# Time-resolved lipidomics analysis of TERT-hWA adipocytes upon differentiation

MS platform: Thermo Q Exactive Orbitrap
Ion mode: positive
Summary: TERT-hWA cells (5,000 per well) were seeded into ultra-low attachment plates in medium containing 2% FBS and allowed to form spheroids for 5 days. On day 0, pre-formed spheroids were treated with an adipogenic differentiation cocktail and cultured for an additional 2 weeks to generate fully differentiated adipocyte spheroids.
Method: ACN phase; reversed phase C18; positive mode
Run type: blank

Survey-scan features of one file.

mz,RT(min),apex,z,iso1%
292.8639,12.30,3.8e4,-,-
357.2041,12.30,3.2e4,-,-
346.0323,12.30,3.1e4,-,-
296.2073,12.30,3.0e4,-,-
641.5129,12.34,1.2e5,1,46
636.5574,12.34,9.8e4,-,-
672.5267,12.34,3.9e4,-,-
375.0669,12.34,3.2e4,-,-
444.2873,12.34,3.0e4,-,-
610.5419,12.43,5.4e4,-,-
330.1704,12.43,3.8e4,-,-
742.7626,12.43,3.0e4,-,-
404.2653,12.48,3.4e4,-,-
312.2529,12.52,3.6e4,-,-
252.1811,12.52,3.4e4,-,-
408.3111,12.52,3.4e4,-,-
366.2643,12.52,3.1e4,-,-
397.1843,12.56,4.8e4,-,-
322.2956,12.56,3.9e4,-,-
294.2644,12.56,3.3e4,-,-
305.2455,12.56,3.0e4,-,-
1032.7746,12.65,3.8e4,-,-
563.8224,12.65,3.6e4,-,-
344.2072,12.65,3.3e4,-,-
259.2056,12.65,3.2e4,-,-
409.2343,12.65,2.8e4,-,-
551.5521,12.70,5.0e4,-,-
546.5470,12.70,4.2e4,-,-
326.2689,12.70,3.9e4,-,-
834.7663,12.70,3.1e4,-,-
480.1586,12.74,3.6e4,-,-
255.1215,12.74,3.2e4,-,-
279.1804,12.74,3.2e4,-,-
620.5626,12.83,7.0e4,-,-
297.1687,12.87,3.7e4,-,-
631.8101,12.92,3.7e4,-,-
278.1317,12.92,3.6e4,-,-
488.5045,12.96,6.9e4,-,-
368.8719,13.01,3.4e4,-,-
761.8247,13.05,3.2e4,-,-
